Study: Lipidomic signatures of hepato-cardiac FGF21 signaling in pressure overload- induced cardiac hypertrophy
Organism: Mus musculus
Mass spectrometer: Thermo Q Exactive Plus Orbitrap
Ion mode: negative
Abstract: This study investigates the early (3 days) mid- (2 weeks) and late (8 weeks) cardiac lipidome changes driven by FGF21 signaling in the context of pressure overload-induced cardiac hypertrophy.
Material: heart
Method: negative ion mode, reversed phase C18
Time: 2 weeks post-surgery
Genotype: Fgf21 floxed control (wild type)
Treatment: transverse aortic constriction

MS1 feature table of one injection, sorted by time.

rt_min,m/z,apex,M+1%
5.42,493.050,7.3e4,-
5.42,231.005,6.9e4,-
5.42,633.037,6.5e4,-
5.43,1022.492,2.8e5,-
5.43,321.018,1.3e5,-
5.43,860.419,1.1e5,-
5.43,483.046,9.9e4,-
5.43,365.005,8.7e4,-
5.43,507.028,7.6e4,-
5.43,525.056,6.8e4,-
5.43,757.503,6.5e4,-
5.44,621.038,7.2e4,-
5.44,461.044,7.0e4,-
5.44,539.035,7.0e4,-
5.45,909.422,2.8e5,47
5.45,812.515,2.2e5,-
5.45,291.007,1.5e5,-
5.45,943.552,1.1e5,-
5.45,908.423,1.0e5,-
5.45,381.000,8.5e4,-
5.45,397.031,8.2e4,-
5.45,215.013,7.3e4,-
5.45,327.008,7.2e4,-
5.45,286.996,6.8e4,-
5.45,673.032,6.6e4,-
5.45,685.050,6.6e4,-
5.46,790.504,2.1e5,-
5.46,561.037,9.5e4,-
5.46,301.012,9.1e4,-
5.46,445.012,9.1e4,-
5.46,565.049,8.4e4,-
5.46,547.058,8.1e4,-
5.46,786.530,8.0e4,-
5.46,255.026,7.7e4,-
5.46,224.995,7.7e4,-
5.46,230.988,7.3e4,-
5.46,319.039,6.9e4,-
5.46,315.028,6.9e4,-
5.46,513.019,6.6e4,-
5.46,191.013,6.5e4,-
